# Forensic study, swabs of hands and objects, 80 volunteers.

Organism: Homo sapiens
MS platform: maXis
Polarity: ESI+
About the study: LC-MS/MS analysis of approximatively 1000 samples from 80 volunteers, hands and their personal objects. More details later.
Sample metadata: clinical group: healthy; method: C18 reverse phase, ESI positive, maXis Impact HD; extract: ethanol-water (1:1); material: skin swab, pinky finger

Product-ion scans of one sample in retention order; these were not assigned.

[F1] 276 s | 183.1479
(81.065 316), (119.088 251), (125.097 237), (141.957 260), (143.996 307), (156.133 897), (157.143 246), (162.013 312), (167.078 302), (183.151 1000)

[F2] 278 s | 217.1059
(119.047 279), (129.057 252), (155.063 388), (165.126 260), (173.079 597), (174.099 357), (175.091 314), (199.090 310), (205.084 314), (217.105 1000)

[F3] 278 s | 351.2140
(99.053 184), (127.082 176), (161.072 208), (165.090 190), (193.095 228), (227.139 205), (333.298 187), (336.187 210), (349.185 251), (351.212 1000)

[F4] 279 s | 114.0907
(97.063 86), (114.092 1000)

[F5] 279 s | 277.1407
(90.053 583), (95.087 565), (125.100 548), (191.084 617), (201.045 696), (215.076 600), (246.071 600), (252.720 826), (259.150 748), (277.138 1000)

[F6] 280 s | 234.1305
(97.991 202), (132.957 226), (168.900 214), (173.079 432), (201.079 218), (202.078 300), (211.089 239), (212.012 206), (217.106 1000), (218.113 383)

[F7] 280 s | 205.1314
(97.098 440), (101.051 385), (105.034 477), (145.004 459), (148.092 542), (165.113 642), (183.125 477), (195.073 560), (202.101 679), (205.131 1000)

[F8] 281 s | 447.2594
(125.095 584), (133.062 1000), (143.105 560), (171.090 604), (185.112 470), (245.140 441), (259.153 569), (279.119 411), (429.249 648), (433.214 569)

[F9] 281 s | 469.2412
(102.069 231), (205.147 208), (239.111 202), (259.166 199), (345.158 202), (449.186 215), (467.232 202), (467.268 253), (467.316 205), (469.242 1000)

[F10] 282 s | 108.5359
(87.003 93), (89.505 407), (97.993 407), (98.510 1000)

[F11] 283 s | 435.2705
(111.043 280), (155.068 344), (173.079 434), (217.106 325), (355.734 235), (417.215 1000), (418.206 608), (433.234 227), (433.268 454), (435.266 487)

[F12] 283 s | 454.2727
(137.091 297), (185.083 227), (217.089 237), (222.118 227), (229.165 278), (235.144 227), (239.088 1000), (240.091 240), (240.176 221), (452.252 366)
